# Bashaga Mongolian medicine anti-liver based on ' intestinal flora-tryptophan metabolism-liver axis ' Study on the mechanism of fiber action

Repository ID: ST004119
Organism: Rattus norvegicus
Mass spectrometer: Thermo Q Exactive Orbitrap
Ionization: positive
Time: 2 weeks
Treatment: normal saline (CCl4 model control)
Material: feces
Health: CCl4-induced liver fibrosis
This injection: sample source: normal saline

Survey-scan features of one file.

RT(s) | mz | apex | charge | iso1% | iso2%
197 | 164.523 | 1.3e6 | - | - | -
197 | 398.306 | 1.3e6 | - | - | -
197 | 424.263 | 1.2e6 | - | - | -
197 | 401.160 | 1.1e6 | - | - | -
197 | 151.112 | 8.0e5 | - | - | -
197 | 256.118 | 6.1e5 | - | - | -
197 | 137.096 | 4.3e5 | - | - | -
197 | 223.097 | 3.5e5 | - | - | -
197 | 155.107 | 3.0e5 | - | - | -
199 | 340.594 | 1.3e6 | - | - | -
199 | 179.107 | 9.1e5 | - | - | -
199 | 429.118 | 6.5e5 | - | - | -
199 | 437.183 | 5.4e5 | - | - | -
199 | 611.344 | 5.0e5 | - | - | -
199 | 161.096 | 4.5e5 | - | - | -
199 | 227.164 | 4.4e5 | - | - | -
199 | 265.144 | 4.0e5 | - | - | -
199 | 163.148 | 4.0e5 | - | - | -
201 | 394.280 | 1.3e6 | - | - | -
201 | 203.143 | 1.2e6 | - | - | -
201 | 249.112 | 9.4e5 | - | - | -
201 | 159.117 | 8.8e5 | - | - | -
201 | 249.076 | 7.9e5 | - | - | -
201 | 177.164 | 7.7e5 | - | - | -
201 | 275.055 | 6.2e5 | - | - | -
201 | 209.154 | 5.8e5 | - | - | -
201 | 303.233 | 5.6e5 | - | - | -
201 | 379.306 | 5.5e5 | - | - | -
201 | 205.159 | 5.4e5 | - | - | -
201 | 293.186 | 5.3e5 | - | - | -
201 | 419.170 | 5.1e5 | - | - | -
201 | 165.091 | 4.7e5 | - | - | -
201 | 231.138 | 4.6e5 | - | - | -
201 | 306.137 | 4.4e5 | - | - | -
201 | 193.159 | 3.2e5 | - | - | -
201 | 444.260 | 3.0e5 | - | - | -
201 | 214.217 | 2.8e5 | - | - | -
201 | 197.118 | 2.0e5 | - | - | -
204 | 175.076 | 1.7e6 | - | - | -
204 | 450.296 | 1.5e6 | - | - | -
204 | 249.149 | 1.3e6 | - | - | -
204 | 341.102 | 1.2e6 | - | - | -
204 | 303.171 | 8.3e5 | 1 | 29 | -
204 | 390.285 | 7.3e5 | - | - | -
204 | 158.191 | 7.3e5 | - | - | -
204 | 237.149 | 7.3e5 | - | - | -
204 | 241.180 | 6.8e5 | - | - | -
204 | 532.269 | 6.6e5 | - | - | -
204 | 673.286 | 6.6e5 | - | - | -
204 | 255.159 | 5.8e5 | - | - | -
204 | 135.081 | 4.3e5 | - | - | -
204 | 271.097 | 3.8e5 | - | - | -
204 | 330.264 | 3.8e5 | - | - | -
204 | 374.244 | 3.4e5 | - | - | -
204 | 175.148 | 3.2e5 | - | - | -
204 | 347.186 | 2.5e5 | - | - | -
204 | 141.091 | 1.7e5 | - | - | -
206 | 234.207 | 1.6e6 | - | - | -
206 | 496.305 | 1.1e6 | - | - | -
206 | 415.318 | 9.2e5 | 3 | 45 | -
206 | 331.118 | 8.1e5 | - | - | -
206 | 365.196 | 6.6e5 | - | - | -
206 | 346.259 | 5.7e5 | - | - | -
206 | 625.360 | 4.1e5 | - | - | -
208 | 591.318 | 1.2e6 | 1 | 44 | -
208 | 326.269 | 6.7e5 | - | - | -
208 | 207.066 | 5.7e5 | - | - | -
208 | 235.133 | 5.6e5 | - | - | -
208 | 133.065 | 4.1e5 | - | - | -
208 | 147.044 | 2.1e5 | - | - | -
210 | 291.196 | 1.9e6 | 1 | 19 | -
210 | 389.160 | 1.7e6 | - | - | -
210 | 439.317 | 1.5e6 | 1 | 29 | -
210 | 371.149 | 1.5e6 | - | - | -
210 | 407.171 | 1.5e6 | - | - | -
210 | 295.227 | 1.3e6 | 1 | 18 | 16
210 | 229.144 | 1.1e6 | - | - | -
210 | 430.317 | 9.4e5 | - | - | -
210 | 313.238 | 9.0e5 | - | - | -
210 | 221.154 | 9.0e5 | - | - | -
210 | 277.217 | 9.0e5 | - | - | -
210 | 429.153 | 9.0e5 | - | - | -
210 | 239.164 | 8.2e5 | - | - | -
210 | 331.248 | 7.8e5 | - | - | -
210 | 371.242 | 7.8e5 | - | - | -
210 | 383.205 | 7.5e5 | - | - | -
210 | 241.144 | 6.9e5 | - | - | -
210 | 307.191 | 6.8e5 | - | - | -
210 | 317.211 | 6.6e5 | - | - | -
210 | 435.286 | 6.5e5 | - | - | -
210 | 371.113 | 6.4e5 | - | - | -
210 | 273.168 | 6.1e5 | - | - | -
210 | 325.201 | 6.0e5 | - | - | -
210 | 168.102 | 5.9e5 | - | - | -
210 | 349.259 | 5.8e5 | - | - | -
210 | 253.144 | 5.8e5 | - | - | -
210 | 289.180 | 5.7e5 | - | - | -
210 | 182.082 | 5.5e5 | - | - | -
210 | 149.060 | 5.4e5 | - | - | -
210 | 263.164 | 5.0e5 | - | - | -
